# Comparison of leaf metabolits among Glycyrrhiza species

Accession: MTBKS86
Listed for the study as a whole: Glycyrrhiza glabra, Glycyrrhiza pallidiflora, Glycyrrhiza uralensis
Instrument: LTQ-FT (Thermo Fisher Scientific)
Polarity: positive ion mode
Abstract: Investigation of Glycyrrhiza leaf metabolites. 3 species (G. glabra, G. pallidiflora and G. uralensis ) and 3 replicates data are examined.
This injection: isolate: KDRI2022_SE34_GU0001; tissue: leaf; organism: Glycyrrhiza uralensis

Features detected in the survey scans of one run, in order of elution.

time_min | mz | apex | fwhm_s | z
31.81 | 1059.263 | 2.6e4 | 12 | 1
31.81 | 354.176 | 2.3e4 | 7 | -
31.81 | 475.590 | 2.3e4 | 26 | 2
31.81 | 359.131 | 2.1e4 | 5 | -
31.81 | 1181.725 | 2.0e4 | 11 | -
31.83 | 308.001 | 5.4e4 | 15 | -
31.83 | 595.142 | 5.2e4 | 12 | 1
31.83 | 303.044 | 4.7e4 | 14 | 1
31.83 | 1082.249 | 3.5e4 | 15 | 1
31.83 | 232.546 | 2.7e4 | 14 | 2
31.83 | 233.053 | 1.6e4 | 23 | -
31.83 | 311.995 | 1.5e4 | 15 | -
31.85 | 946.227 | 3.7e4 | 17 | 1
31.85 | 232.545 | 2.9e4 | 14 | 2
31.85 | 1394.297 | 2.7e4 | 12 | 1
31.85 | 475.587 | 2.6e4 | 28 | -
31.85 | 930.147 | 2.2e4 | 15 | -
31.85 | 952.216 | 1.6e4 | 19 | 1
31.88 | 948.675 | 7.5e4 | 15 | 2
31.88 | 952.125 | 4.7e4 | 28 | -
31.88 | 379.039 | 3.3e4 | 11 | -
31.88 | 243.544 | 2.2e4 | 18 | -
31.88 | 716.090 | 1.9e4 | 26 | 2
31.88 | 929.229 | 1.6e4 | 23 | 1
31.90 | 377.042 | 4.4e4 | 5 | -
31.90 | 717.128 | 3.9e4 | 26 | -
31.90 | 449.178 | 2.2e4 | 7 | -
31.92 | 354.176 | 5.5e4 | 7 | -
31.92 | 823.228 | 4.4e4 | 12 | 1
31.92 | 482.260 | 2.0e4 | 10 | -
31.95 | 303.051 | 6.1e4 | 6 | -
31.95 | 487.079 | 5.8e4 | 20 | -
31.95 | 652.148 | 3.2e4 | 10 | 2
31.95 | 907.394 | 3.1e4 | 8 | 1
31.95 | 487.215 | 2.7e4 | 10 | -
31.95 | 410.202 | 2.0e4 | 7 | -
31.97 | 359.132 | 4.0e4 | 16 | 1
31.97 | 417.248 | 3.3e4 | 11 | -
31.97 | 420.100 | 2.0e4 | 14 | -
31.97 | 415.158 | 2.0e4 | 11 | -
31.97 | 721.235 | 1.7e4 | 10 | -
31.99 | 457.241 | 8.2e4 | 10 | 1
31.99 | 380.032 | 5.6e4 | 9 | 1
31.99 | 377.042 | 3.5e4 | 17 | -
31.99 | 452.286 | 3.4e4 | 8 | -
31.99 | 457.227 | 1.7e4 | 10 | -
31.99 | 1035.262 | 1.5e4 | 6 | -
32.02 | 271.188 | 2.6e4 | 63 | -
32.06 | 932.377 | 5.2e4 | 10 | 1
32.06 | 937.333 | 3.3e4 | 12 | 1
32.06 | 607.187 | 3.1e4 | 10 | -
32.09 | 379.039 | 2.5e4 | 8 | -
32.09 | 469.354 | 2.2e4 | 29 | -
32.12 | 309.998 | 4.2e4 | 16 | -
32.12 | 685.198 | 3.1e4 | 10 | -
32.12 | 609.218 | 1.6e4 | 9 | -
32.14 | 220.548 | 2.1e4 | 7 | -
32.19 | 441.090 | 7.2e4 | 12 | 1
32.19 | 520.077 | 3.4e4 | 12 | -
32.19 | 967.344 | 3.1e4 | 10 | 1
32.19 | 220.551 | 2.2e4 | 10 | -
32.19 | 463.070 | 1.8e4 | 12 | -
32.19 | 463.079 | 1.8e4 | 10 | -
32.23 | 380.032 | 5.6e4 | 18 | -
32.23 | 377.042 | 4.0e4 | 31 | -
32.23 | 962.388 | 2.4e4 | 13 | 1
32.23 | 679.172 | 1.9e4 | 9 | -
32.28 | 465.103 | 4.1e4 | 6 | -
32.31 | 423.090 | 2.1e4 | 6 | -
32.31 | 497.200 | 1.6e4 | 11 | -
32.36 | 492.244 | 1.5e4 | 14 | -
32.39 | 418.135 | 2.5e4 | 11 | -
32.39 | 298.078 | 1.7e4 | 5 | -
32.39 | 308.567 | 1.6e4 | 5 | -
32.42 | 596.159 | 6.1e4 | 11 | -
32.42 | 449.107 | 2.1e4 | 8 | -
32.42 | 436.218 | 2.1e4 | 8 | -
32.42 | 1017.250 | 1.5e4 | 8 | -
32.44 | 308.574 | 4.0e4 | 14 | -
32.44 | 287.055 | 3.6e4 | 12 | -
32.44 | 308.567 | 3.3e4 | 11 | -
32.44 | 441.173 | 2.0e4 | 14 | -
32.46 | 297.577 | 6.7e4 | 9 | -
32.46 | 297.583 | 6.6e4 | 8 | 2
32.46 | 337.573 | 6.6e4 | 14 | 2
32.46 | 911.221 | 6.2e4 | 6 | 2
32.46 | 449.108 | 4.1e4 | 6 | -
32.46 | 609.272 | 3.5e4 | 59 | 1
32.46 | 297.581 | 3.4e4 | 9 | -
32.46 | 298.085 | 3.0e4 | 11 | -
32.46 | 297.586 | 2.9e4 | 12 | 2
32.46 | 679.119 | 2.9e4 | 16 | 1
32.46 | 379.039 | 2.8e4 | 24 | -
32.46 | 1203.441 | 2.7e4 | 11 | 1
32.46 | 297.573 | 2.4e4 | 9 | -
32.46 | 297.574 | 2.1e4 | 9 | -
32.46 | 1208.800 | 2.0e4 | 6 | -
32.46 | 1107.997 | 1.8e4 | 11 | -
32.46 | 1227.273 | 1.8e4 | 8 | 1
32.46 | 606.152 | 1.6e4 | 6 | -
32.46 | 337.566 | 1.6e4 | 12 | -
32.46 | 308.578 | 1.5e4 | 12 | -
32.46 | 639.131 | 1.5e4 | 12 | -
32.49 | 596.160 | 5.4e4 | 6 | -
32.51 | 311.995 | 1.7e4 | 22 | -
32.54 | 380.032 | 5.6e4 | 11 | -
32.54 | 841.351 | 2.4e4 | 10 | -
32.54 | 440.192 | 2.3e4 | 10 | -
32.54 | 614.172 | 1.5e4 | 12 | -
32.57 | 619.128 | 2.0e4 | 13 | -
32.57 | 437.145 | 1.7e4 | 8 | -
32.60 | 810.373 | 3.2e4 | 164 | -
32.60 | 787.194 | 2.4e4 | 8 | -
32.63 | 609.256 | 4.8e4 | 56 | -
32.63 | 438.233 | 3.1e4 | 7 | -
32.63 | 469.354 | 2.0e4 | 15 | -
32.63 | 609.294 | 2.0e4 | 53 | -
32.63 | 619.203 | 1.5e4 | 13 | -
32.66 | 1123.679 | 7.7e4 | 59 | 1
32.66 | 443.187 | 2.4e4 | 9 | -
32.68 | 377.042 | 4.6e4 | 11 | 1
32.68 | 622.271 | 4.6e4 | 9 | -
32.68 | 627.227 | 3.0e4 | 10 | -
32.68 | 382.589 | 2.4e4 | 5 | 2
32.71 | 707.147 | 5.3e4 | 10 | 1
32.71 | 342.599 | 4.0e4 | 6 | -
32.71 | 707.168 | 3.8e4 | 8 | -
32.71 | 520.203 | 3.7e4 | 10 | -
32.71 | 647.159 | 3.3e4 | 10 | -
32.71 | 704.172 | 2.7e4 | 6 | -
32.71 | 1127.381 | 2.6e4 | 6 | -
32.71 | 1122.426 | 2.4e4 | 8 | 1
32.71 | 723.145 | 2.4e4 | 10 | -
32.71 | 525.158 | 2.2e4 | 10 | -
32.71 | 342.596 | 1.9e4 | 8 | -
32.71 | 228.395 | 1.5e4 | 8 | -
32.71 | 729.163 | 1.5e4 | 8 | -
32.74 | 443.189 | 6.8e4 | 8 | 1
32.74 | 1160.405 | 3.0e4 | 6 | -
32.74 | 1165.360 | 2.9e4 | 6 | -
32.74 | 438.221 | 2.4e4 | 11 | -
32.74 | 519.113 | 2.3e4 | 8 | -
32.74 | 476.207 | 2.2e4 | 9 | -
32.74 | 342.602 | 2.0e4 | 8 | -
32.74 | 1369.389 | 1.9e4 | 8 | -
32.76 | 476.198 | 3.8e4 | 9 | 1
32.76 | 1257.278 | 3.0e4 | 9 | 1
32.76 | 637.125 | 2.9e4 | 6 | 2
32.76 | 481.153 | 2.8e4 | 9 | 1
32.76 | 481.162 | 2.5e4 | 8 | 1
32.76 | 535.109 | 1.6e4 | 8 | -
32.79 | 1031.265 | 7.1e4 | 7 | 1
32.79 | 1235.295 | 6.4e4 | 8 | 1
32.79 | 1009.283 | 4.9e4 | 7 | -
32.79 | 1026.310 | 3.9e4 | 7 | 1
32.79 | 988.331 | 3.2e4 | 7 | -
32.79 | 276.048 | 3.0e4 | 4 | -
32.79 | 543.184 | 2.7e4 | 13 | -
32.79 | 476.221 | 2.0e4 | 9 | -
32.79 | 538.229 | 1.9e4 | 11 | -
32.79 | 1067.461 | 1.8e4 | 6 | -
32.81 | 308.001 | 5.2e4 | 38 | -
32.81 | 575.092 | 2.3e4 | 20 | -
32.81 | 625.150 | 2.2e4 | 17 | 1
32.84 | 303.050 | 5.0e4 | 9 | 1
32.84 | 1071.300 | 4.1e4 | 11 | 1
32.84 | 379.039 | 3.6e4 | 25 | -
32.84 | 286.537 | 2.4e4 | 7 | -
32.84 | 286.544 | 2.2e4 | 14 | -
32.84 | 625.167 | 2.0e4 | 7 | -
32.84 | 1093.281 | 1.9e4 | 13 | -
32.86 | 573.077 | 7.3e4 | 18 | 1
32.86 | 1123.100 | 7.1e4 | 15 | 1
32.86 | 1123.151 | 6.8e4 | 12 | -
32.86 | 380.032 | 6.6e4 | 19 | 1
32.86 | 235.178 | 6.6e4 | 51 | -
32.86 | 561.592 | 2.1e4 | 15 | 2
32.86 | 550.579 | 1.7e4 | 10 | -
32.86 | 311.995 | 1.5e4 | 21 | -
32.88 | 275.554 | 9.0e4 | 11 | 2
32.88 | 1101.121 | 8.8e4 | 12 | 1
32.88 | 845.126 | 6.2e4 | 14 | 2
32.88 | 275.550 | 5.8e4 | 12 | -
32.88 | 275.544 | 4.6e4 | 15 | -
32.88 | 275.543 | 4.3e4 | 15 | -
32.88 | 1120.175 | 4.2e4 | 12 | 2
32.88 | 1159.378 | 4.1e4 | 17 | -
32.88 | 275.556 | 3.2e4 | 12 | 2
32.88 | 1119.232 | 2.2e4 | 17 | 1
32.88 | 303.044 | 1.9e4 | 12 | -
32.88 | 1395.221 | 1.7e4 | 10 | 2
32.93 | 303.050 | 5.6e4 | 17 | -
32.93 | 309.998 | 4.7e4 | 44 | -
32.93 | 1124.155 | 3.5e4 | 14 | -
32.93 | 551.068 | 2.6e4 | 8 | -
32.93 | 286.543 | 2.1e4 | 20 | -
32.95 | 276.048 | 6.1e4 | 11 | -
32.95 | 1118.228 | 3.8e4 | 15 | -
32.95 | 286.537 | 2.3e4 | 10 | -
32.95 | 1396.224 | 1.6e4 | 10 | -
32.95 | 561.569 | 1.6e4 | 14 | -
32.97 | 1139.148 | 5.6e4 | 17 | 1
32.97 | 1160.381 | 1.9e4 | 18 | -
33.00 | 315.542 | 3.2e4 | 20 | 2
33.00 | 286.537 | 2.3e4 | 8 | -
33.00 | 336.056 | 1.7e4 | 15 | -
33.00 | 656.256 | 1.5e4 | 10 | -
33.00 | 589.051 | 1.5e4 | 8 | -
33.04 | 479.119 | 2.8e4 | 10 | -
33.07 | 433.108 | 4.1e4 | 11 | -
33.07 | 983.210 | 3.2e4 | 10 | 1
33.07 | 905.200 | 3.0e4 | 11 | 1
33.07 | 1005.192 | 2.8e4 | 7 | 1
33.09 | 433.100 | 4.7e4 | 11 | 1
33.09 | 1179.282 | 1.6e4 | 9 | 1
33.12 | 949.262 | 2.0e4 | 13 | -
33.14 | 603.096 | 3.4e4 | 10 | -
33.14 | 457.075 | 2.9e4 | 9 | -
33.14 | 379.039 | 2.8e4 | 23 | -
33.14 | 624.203 | 2.2e4 | 9 | 1
33.14 | 469.354 | 2.2e4 | 53 | -
33.14 | 435.080 | 1.9e4 | 10 | -
33.14 | 629.158 | 1.8e4 | 10 | -
33.17 | 380.032 | 5.7e4 | 7 | -
33.17 | 271.188 | 2.5e4 | 9 | -
33.21 | 543.242 | 2.4e4 | 15 | -
33.24 | 886.408 | 6.2e4 | 10 | 1
33.24 | 891.364 | 4.7e4 | 10 | 1
33.24 | 538.286 | 2.1e4 | 16 | -
33.24 | 707.328 | 1.6e4 | 8 | -
33.24 | 521.259 | 1.6e4 | 10 | -
33.24 | 886.356 | 1.5e4 | 8 | -
33.26 | 609.218 | 4.7e4 | 11 | 1
33.26 | 626.245 | 3.9e4 | 11 | 1
33.29 | 1123.679 | 8.7e4 | 56 | -
33.29 | 463.218 | 3.6e4 | 8 | -
33.29 | 730.256 | 3.3e4 | 8 | 1
33.29 | 498.238 | 1.9e4 | 9 | -
33.29 | 503.193 | 1.8e4 | 9 | 1
33.29 | 1119.727 | 1.7e4 | 13 | -
33.31 | 943.274 | 1.8e4 | 9 | 1
33.34 | 554.187 | 6.0e4 | 10 | 1
33.34 | 559.143 | 5.8e4 | 10 | 1
33.34 | 537.161 | 3.8e4 | 10 | 1
33.34 | 472.090 | 2.1e4 | 12 | -
33.36 | 555.111 | 3.5e4 | 10 | -
33.36 | 932.377 | 3.0e4 | 10 | 1
33.36 | 473.202 | 1.8e4 | 10 | -
33.36 | 811.403 | 1.5e4 | 26 | -
33.36 | 490.229 | 1.5e4 | 10 | -
33.39 | 235.177 | 6.5e4 | 57 | -
33.39 | 380.032 | 6.5e4 | 19 | -
33.39 | 285.057 | 2.4e4 | 6 | -
33.39 | 937.333 | 1.7e4 | 9 | -
33.39 | 610.275 | 1.5e4 | 33 | -
33.41 | 224.550 | 2.3e4 | 9 | 2
33.41 | 833.202 | 1.9e4 | 12 | 1
33.41 | 533.061 | 1.7e4 | 13 | -
33.43 | 833.249 | 9.1e4 | 12 | 1
33.43 | 828.248 | 3.6e4 | 10 | 1
33.43 | 285.058 | 2.9e4 | 9 | -
33.43 | 631.176 | 2.4e4 | 10 | 1
33.43 | 919.170 | 2.1e4 | 9 | 1
33.43 | 235.545 | 2.1e4 | 12 | 2
33.43 | 649.161 | 1.7e4 | 10 | 2
33.43 | 891.291 | 1.7e4 | 7 | -
33.46 | 471.075 | 6.5e4 | 12 | 1
33.46 | 438.234 | 5.8e4 | 13 | 1
33.46 | 914.236 | 5.6e4 | 7 | 1
33.46 | 828.276 | 4.2e4 | 10 | 1
33.46 | 287.055 | 3.4e4 | 10 | -
33.46 | 919.136 | 2.8e4 | 10 | 1
33.46 | 443.189 | 2.5e4 | 13 | -
33.46 | 224.552 | 2.5e4 | 9 | 2
33.46 | 833.232 | 2.1e4 | 12 | 1
33.46 | 235.541 | 2.1e4 | 10 | 2
33.46 | 1281.348 | 1.9e4 | 6 | 1
33.46 | 224.555 | 1.6e4 | 12 | -
33.48 | 468.082 | 4.1e4 | 9 | 2
33.48 | 309.999 | 4.0e4 | 7 | -
33.48 | 1057.383 | 3.4e4 | 10 | 1
33.48 | 371.207 | 1.6e4 | 9 | -
33.51 | 1124.683 | 5.4e4 | 57 | -
33.51 | 609.182 | 3.2e4 | 11 | 1
33.51 | 492.244 | 2.2e4 | 6 | -
33.51 | 441.173 | 1.6e4 | 15 | -
33.53 | 475.218 | 2.2e4 | 11 | -
33.56 | 497.200 | 2.1e4 | 9 | -
33.58 | 379.039 | 3.0e4 | 15 | -
33.58 | 811.920 | 1.7e4 | 73 | -
33.58 | 943.273 | 1.6e4 | 6 | 1
33.58 | 540.613 | 1.5e4 | 14 | -
33.61 | 1125.685 | 2.3e4 | 56 | -
33.68 | 388.150 | 5.3e4 | 11 | 1
33.68 | 533.129 | 4.4e4 | 11 | -
33.68 | 393.105 | 4.1e4 | 10 | 1
33.68 | 388.157 | 3.5e4 | 11 | -
33.68 | 353.123 | 2.5e4 | 10 | -
33.68 | 763.243 | 2.1e4 | 6 | -
33.68 | 435.092 | 2.0e4 | 10 | -
33.68 | 758.288 | 1.6e4 | 6 | -
33.68 | 381.036 | 1.5e4 | 28 | -
33.71 | 308.001 | 4.1e4 | 7 | 1
33.71 | 393.112 | 3.0e4 | 10 | 1
33.71 | 390.107 | 2.0e4 | 6 | -
33.76 | 751.265 | 5.4e4 | 9 | 1
33.76 | 746.309 | 5.0e4 | 10 | -
33.76 | 729.282 | 2.4e4 | 10 | 1
33.76 | 711.271 | 1.6e4 | 10 | -
33.78 | 492.244 | 2.1e4 | 12 | -
33.78 | 933.267 | 1.7e4 | 7 | -
33.80 | 463.109 | 2.4e4 | 9 | 1
33.83 | 463.118 | 2.3e4 | 9 | -
33.85 | 932.377 | 7.1e4 | 10 | 1
33.85 | 937.333 | 4.8e4 | 9 | 1
33.85 | 803.204 | 4.0e4 | 8 | 1
33.88 | 904.346 | 2.9e4 | 9 | 1
33.88 | 909.301 | 2.4e4 | 9 | -
33.91 | 967.344 | 3.3e4 | 9 | 1
33.91 | 962.388 | 3.0e4 | 9 | 1
33.91 | 700.245 | 2.7e4 | 12 | 1
33.91 | 705.201 | 2.5e4 | 10 | -
33.91 | 725.266 | 2.1e4 | 9 | -
33.94 | 472.092 | 3.0e4 | 5 | -
33.94 | 708.207 | 2.1e4 | 20 | -
33.94 | 521.166 | 1.6e4 | 7 | -
33.97 | 380.032 | 5.7e4 | 11 | -
33.97 | 451.124 | 1.9e4 | 7 | -
33.97 | 573.063 | 1.7e4 | 9 | -
34.00 | 519.079 | 2.9e4 | 8 | -
34.00 | 1158.461 | 2.1e4 | 12 | 1
34.02 | 1021.187 | 8.3e4 | 12 | 1
34.02 | 224.550 | 4.5e4 | 7 | 2
34.02 | 308.002 | 3.6e4 | 12 | -
34.02 | 1057.382 | 3.3e4 | 11 | 1
34.02 | 235.545 | 2.5e4 | 11 | -
34.02 | 1016.232 | 2.4e4 | 8 | -
34.02 | 285.058 | 2.2e4 | 10 | -
34.05 | 471.075 | 7.2e4 | 14 | 1
34.05 | 919.136 | 6.7e4 | 10 | 1
34.05 | 919.171 | 6.0e4 | 8 | 1
34.05 | 692.133 | 3.7e4 | 6 | 2
34.05 | 468.583 | 3.2e4 | 6 | -
34.07 | 287.055 | 7.4e4 | 10 | -
34.07 | 914.237 | 5.9e4 | 11 | 1
34.07 | 471.084 | 5.9e4 | 14 | -
34.07 | 224.550 | 5.3e4 | 11 | 2
34.07 | 224.554 | 3.8e4 | 13 | 2
34.07 | 224.553 | 2.7e4 | 11 | 2
34.07 | 914.216 | 2.3e4 | 8 | -
34.07 | 287.049 | 1.8e4 | 13 | -
34.07 | 235.547 | 1.6e4 | 11 | -
34.09 | 224.556 | 2.7e4 | 11 | 2
34.09 | 366.174 | 2.6e4 | 10 | -
34.09 | 914.182 | 1.7e4 | 8 | 1
34.09 | 322.157 | 1.7e4 | 7 | -
34.11 | 649.240 | 5.1e4 | 8 | 1
34.11 | 644.285 | 5.1e4 | 10 | 1
34.11 | 450.118 | 3.0e4 | 11 | -
34.11 | 235.541 | 2.1e4 | 11 | -
34.11 | 705.135 | 1.8e4 | 8 | -
34.11 | 919.220 | 1.5e4 | 14 | -
34.14 | 519.114 | 3.3e4 | 9 | -
34.14 | 435.129 | 3.0e4 | 4 | -
34.16 | 507.164 | 5.7e4 | 10 | -
34.16 | 366.167 | 2.6e4 | 9 | -
34.16 | 1003.213 | 1.8e4 | 7 | -
34.18 | 371.122 | 2.9e4 | 10 | -
34.18 | 371.128 | 2.0e4 | 10 | -
34.18 | 823.255 | 1.9e4 | 7 | -
34.18 | 859.194 | 1.7e4 | 7 | -
34.21 | 435.129 | 4.9e4 | 6 | -
34.21 | 266.565 | 4.7e4 | 10 | -
34.21 | 693.192 | 2.7e4 | 7 | -
34.21 | 266.560 | 2.5e4 | 9 | -
34.21 | 266.567 | 1.7e4 | 9 | -
34.23 | 459.148 | 4.0e4 | 10 | -
34.23 | 1141.404 | 2.7e4 | 9 | 1
34.23 | 475.112 | 2.7e4 | 11 | -
34.23 | 933.268 | 2.5e4 | 7 | -
34.23 | 481.130 | 1.7e4 | 13 | -
34.23 | 555.103 | 1.6e4 | 11 | -
34.26 | 543.242 | 5.4e4 | 12 | -
34.26 | 479.155 | 3.1e4 | 6 | -
34.26 | 638.208 | 1.6e4 | 12 | -
34.28 | 380.032 | 6.7e4 | 20 | 1
34.28 | 496.182 | 5.5e4 | 9 | 1
34.28 | 308.001 | 5.5e4 | 26 | 1
34.28 | 501.137 | 3.6e4 | 8 | -
34.28 | 538.286 | 3.3e4 | 11 | -
34.28 | 498.255 | 2.4e4 | 6 | -
34.28 | 610.275 | 1.9e4 | 43 | -
34.30 | 904.346 | 5.7e4 | 8 | 1
34.30 | 563.213 | 4.5e4 | 8 | -
34.30 | 909.302 | 4.1e4 | 8 | 1
34.30 | 585.122 | 3.3e4 | 8 | -
34.30 | 503.210 | 3.3e4 | 8 | -
34.30 | 797.215 | 3.2e4 | 8 | -
34.30 | 563.118 | 1.6e4 | 8 | -
34.30 | 311.995 | 1.5e4 | 6 | -
